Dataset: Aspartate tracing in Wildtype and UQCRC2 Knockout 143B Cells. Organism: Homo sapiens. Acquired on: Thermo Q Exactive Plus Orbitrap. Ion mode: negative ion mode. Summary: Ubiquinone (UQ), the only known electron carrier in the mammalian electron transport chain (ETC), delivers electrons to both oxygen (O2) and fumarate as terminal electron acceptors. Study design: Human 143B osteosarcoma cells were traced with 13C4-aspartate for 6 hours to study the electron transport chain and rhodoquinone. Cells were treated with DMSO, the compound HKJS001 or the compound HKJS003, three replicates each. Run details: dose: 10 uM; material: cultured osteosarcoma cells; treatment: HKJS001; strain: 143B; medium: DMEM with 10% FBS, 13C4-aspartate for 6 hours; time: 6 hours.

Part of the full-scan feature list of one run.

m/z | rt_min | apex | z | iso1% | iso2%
134.863 | 5.20 | 1.2e5 | - | - | -
157.115 | 5.20 | 7.1e4 | - | - | -
108.020 | 5.20 | 3.8e4 | - | - | -
97.064 | 5.20 | 3.2e4 | - | - | -
130.080 | 5.20 | 2.7e4 | - | - | -
198.113 | 5.20 | 2.7e4 | - | - | -
116.933 | 5.23 | 2.8e4 | - | - | -
169.133 | 5.23 | 2.4e4 | - | - | -
125.899 | 5.25 | 5.1e4 | - | - | -
222.043 | 5.25 | 4.4e4 | - | - | -
201.087 | 5.25 | 3.4e4 | - | - | -
170.100 | 5.25 | 2.8e4 | - | - | -
236.870 | 5.25 | 2.7e4 | - | - | -
228.070 | 5.25 | 2.7e4 | - | - | -
377.142 | 5.26 | 7.9e4 | - | - | -
130.080 | 5.28 | 5.4e4 | - | - | -
83.049 | 5.28 | 5.1e4 | - | - | -
121.051 | 5.28 | 4.4e4 | - | - | -
91.039 | 5.28 | 4.1e4 | - | - | -
214.188 | 5.28 | 3.4e4 | - | - | -
172.097 | 5.28 | 2.9e4 | - | - | -
173.045 | 5.28 | 2.9e4 | - | - | -
246.057 | 5.28 | 2.5e4 | - | - | -
215.092 | 5.28 | 2.3e4 | - | - | -
116.927 | 5.30 | 2.2e5 | - | - | -
130.094 | 5.30 | 1.6e5 | - | - | -
341.175 | 5.30 | 1.2e5 | - | - | -
139.006 | 5.30 | 7.8e4 | - | - | -
199.037 | 5.30 | 7.7e4 | - | - | -
238.869 | 5.30 | 4.1e4 | - | - | -
319.096 | 5.30 | 3.1e4 | - | - | -
164.107 | 5.30 | 2.9e4 | - | - | -
258.109 | 5.30 | 2.6e4 | - | - | -
99.080 | 5.30 | 2.5e4 | - | - | -
179.070 | 5.32 | 3.7e4 | - | - | -
77.968 | 5.32 | 3.1e4 | - | - | -
239.871 | 5.32 | 2.8e4 | - | - | -
208.013 | 5.32 | 2.7e4 | - | - | -
283.164 | 5.33 | 1.6e5 | - | - | -
91.021 | 5.35 | 2.5e5 | - | - | -
172.957 | 5.35 | 1.9e5 | - | - | -
154.946 | 5.35 | 1.2e5 | - | - | -
317.101 | 5.35 | 6.8e4 | - | - | -
89.020 | 5.35 | 6.0e4 | - | - | -
188.077 | 5.35 | 5.7e4 | - | - | -
234.872 | 5.35 | 4.4e4 | - | - | -
319.130 | 5.35 | 3.7e4 | - | - | -
184.097 | 5.35 | 3.5e4 | - | - | -
117.927 | 5.35 | 3.4e4 | - | - | -
93.000 | 5.35 | 3.0e4 | - | - | -
381.155 | 5.35 | 2.6e4 | - | - | -
122.043 | 5.35 | 2.5e4 | - | - | -
111.080 | 5.35 | 2.5e4 | - | - | -
226.083 | 5.35 | 3.5e4 | - | - | -
187.041 | 5.37 | 8.0e4 | - | - | -
215.064 | 5.37 | 6.7e4 | - | - | -
114.934 | 5.37 | 4.8e4 | - | - | -
131.083 | 5.37 | 4.7e4 | - | - | -
170.078 | 5.37 | 4.4e4 | - | - | -
89.025 | 5.37 | 4.0e4 | - | - | -
198.953 | 5.37 | 3.0e4 | - | - | -
128.070 | 5.37 | 2.7e4 | - | - | -
232.924 | 5.37 | 2.6e4 | - | - | -
328.155 | 5.37 | 2.3e4 | - | - | -
304.052 | 5.38 | 3.4e4 | - | - | -
130.040 | 5.40 | 3.6e4 | - | - | -
152.070 | 5.40 | 3.1e4 | - | - | -
284.167 | 5.40 | 2.8e4 | - | - | -
156.110 | 5.40 | 2.5e4 | - | - | -
133.086 | 5.40 | 2.4e4 | - | - | -
310.129 | 5.40 | 2.4e4 | - | - | -
270.975 | 5.40 | 3.2e4 | - | - | -
146.045 | 5.42 | 1.1e5 | - | - | -
125.899 | 5.42 | 6.7e4 | - | - | -
149.059 | 5.42 | 3.5e4 | - | - | -
165.091 | 5.42 | 2.3e4 | - | - | -
229.082 | 5.42 | 4.2e4 | - | - | -
130.081 | 5.44 | 5.5e4 | - | - | -
105.018 | 5.44 | 3.8e4 | - | - | -
152.034 | 5.44 | 3.0e4 | - | - | -
322.174 | 5.44 | 2.5e4 | - | - | -
155.045 | 5.44 | 2.3e4 | - | - | -
330.130 | 5.44 | 2.3e4 | - | - | -
157.115 | 5.47 | 6.3e4 | - | - | -
89.026 | 5.47 | 5.7e4 | - | - | -
235.039 | 5.47 | 5.6e4 | - | - | -
109.028 | 5.47 | 3.8e4 | - | - | -
127.896 | 5.47 | 3.0e4 | - | - | -
99.924 | 5.47 | 2.6e4 | - | - | -
105.054 | 5.49 | 2.3e4 | - | - | -
157.128 | 5.52 | 7.4e4 | - | - | -
91.029 | 5.52 | 6.6e4 | - | - | -
145.050 | 5.52 | 6.3e4 | - | - | -
134.035 | 5.52 | 4.3e4 | - | - | -
148.050 | 5.52 | 4.2e4 | - | - | -
82.040 | 5.52 | 3.6e4 | - | - | -
150.066 | 5.52 | 3.5e4 | - | - | -
136.050 | 5.52 | 3.4e4 | - | - | -
157.113 | 5.54 | 3.3e4 | - | - | -
173.045 | 5.54 | 2.9e4 | - | - | -
157.115 | 5.57 | 6.2e4 | - | - | -
92.024 | 5.57 | 3.9e4 | - | - | -
186.157 | 5.57 | 3.0e4 | - | - | -
159.029 | 5.57 | 2.9e4 | - | - | -
152.001 | 5.57 | 2.8e4 | - | - | -
195.102 | 5.57 | 2.5e4 | - | - | -
113.034 | 5.57 | 2.4e4 | - | - | -
115.039 | 5.59 | 2.4e5 | - | - | -
93.030 | 5.59 | 2.5e4 | - | - | -
239.064 | 5.59 | 2.3e4 | - | - | -
130.081 | 5.61 | 5.6e4 | - | - | -
108.020 | 5.61 | 4.1e4 | - | - | -
237.871 | 5.61 | 4.0e4 | - | - | -
132.090 | 5.61 | 3.8e4 | - | - | -
187.060 | 5.61 | 3.8e4 | - | - | -
72.008 | 5.61 | 3.2e4 | - | - | -
97.064 | 5.61 | 3.1e4 | - | - | -
130.058 | 5.61 | 2.7e4 | - | - | -
157.187 | 5.61 | 2.4e4 | - | - | -
281.111 | 5.62 | 4.9e4 | 1 | 13 | -
101.023 | 5.64 | 2.2e5 | - | - | -
157.117 | 5.64 | 7.3e4 | - | - | -
199.071 | 5.64 | 4.1e4 | - | - | -
126.055 | 5.64 | 3.7e4 | - | - | -
93.000 | 5.64 | 2.9e4 | - | - | -
121.039 | 5.66 | 2.4e5 | - | - | -
116.078 | 5.66 | 1.4e5 | - | - | -
317.078 | 5.66 | 1.0e5 | - | - | -
157.129 | 5.66 | 8.6e4 | - | - | -
190.009 | 5.66 | 7.5e4 | - | - | -
96.976 | 5.66 | 3.9e4 | - | - | -
162.957 | 5.66 | 3.8e4 | - | - | -
302.060 | 5.66 | 3.2e4 | - | - | -
339.060 | 5.66 | 2.7e4 | - | - | -
84.989 | 5.66 | 2.3e4 | - | - | -
91.021 | 5.69 | 2.4e5 | - | - | -
128.028 | 5.69 | 7.8e4 | - | - | -
114.935 | 5.69 | 5.6e4 | - | - | -
130.081 | 5.69 | 5.1e4 | - | - | -
340.126 | 5.69 | 4.5e4 | - | - | -
368.107 | 5.69 | 3.8e4 | 1 | 13 | -
201.148 | 5.69 | 3.6e4 | - | - | -
247.093 | 5.69 | 2.5e4 | - | - | -
315.049 | 5.71 | 6.3e4 | - | - | -
127.987 | 5.71 | 3.5e4 | - | - | -
131.083 | 5.71 | 3.2e4 | - | - | -
179.055 | 5.71 | 2.6e4 | - | - | -
448.178 | 5.71 | 2.5e4 | - | - | -
183.065 | 5.71 | 2.5e4 | - | - | -
128.039 | 5.73 | 1.3e5 | - | - | -
168.014 | 5.73 | 4.5e4 | - | - | -
128.025 | 5.73 | 3.9e4 | - | - | -
209.948 | 5.73 | 3.3e4 | - | - | -
388.115 | 5.73 | 3.1e4 | - | - | -
88.002 | 5.73 | 2.9e4 | - | - | -
322.068 | 5.73 | 2.7e4 | - | - | -
169.133 | 5.73 | 2.4e4 | - | - | -
130.991 | 5.73 | 2.4e4 | - | - | -
198.112 | 5.73 | 2.4e4 | - | - | -
125.899 | 5.76 | 6.2e4 | - | - | -
156.102 | 5.76 | 4.0e4 | - | - | -
99.018 | 5.76 | 2.8e4 | - | - | -
228.986 | 5.76 | 2.4e4 | - | - | -
176.055 | 5.78 | 9.5e4 | - | - | -
302.000 | 5.78 | 6.5e4 | - | - | -
165.990 | 5.78 | 6.3e4 | - | - | -
247.993 | 5.78 | 5.4e4 | - | - | -
295.033 | 5.78 | 4.7e4 | 1 | 14 | -
91.029 | 5.78 | 4.6e4 | - | - | -
267.073 | 5.78 | 4.3e4 | 1 | 12 | -
430.083 | 5.78 | 3.7e4 | - | - | -
490.147 | 5.78 | 3.4e4 | 1 | 17 | -
120.044 | 5.78 | 3.2e4 | - | - | -
93.030 | 5.78 | 2.9e4 | - | - | -
161.912 | 5.78 | 2.3e4 | - | - | -
97.064 | 5.78 | 2.3e4 | - | - | -
301.041 | 5.79 | 4.2e4 | - | - | -
121.039 | 5.81 | 2.5e5 | 1 | 11 | -
100.039 | 5.81 | 6.6e4 | - | - | -
134.035 | 5.81 | 5.6e4 | - | - | -
215.128 | 5.81 | 4.0e4 | - | - | -
108.020 | 5.81 | 3.8e4 | - | - | -
139.050 | 5.81 | 3.0e4 | - | - | -
187.106 | 5.81 | 2.4e4 | - | - | -
139.039 | 5.81 | 2.3e4 | - | - | -
227.960 | 5.81 | 7.4e4 | - | - | -
107.035 | 5.83 | 2.6e5 | - | - | -
145.050 | 5.83 | 9.4e4 | - | - | -
118.040 | 5.83 | 6.4e4 | - | - | -
133.051 | 5.83 | 6.3e4 | - | - | -
299.068 | 5.83 | 6.1e4 | - | - | -
136.050 | 5.83 | 5.6e4 | - | - | -
333.006 | 5.83 | 4.8e4 | - | - | -
105.044 | 5.83 | 4.7e4 | - | - | -
128.048 | 5.83 | 4.7e4 | - | - | -
175.061 | 5.83 | 3.9e4 | - | - | -
82.040 | 5.83 | 3.7e4 | - | - | -
186.077 | 5.83 | 3.2e4 | - | - | -
145.013 | 5.83 | 3.1e4 | - | - | -
110.035 | 5.83 | 2.9e4 | - | - | -
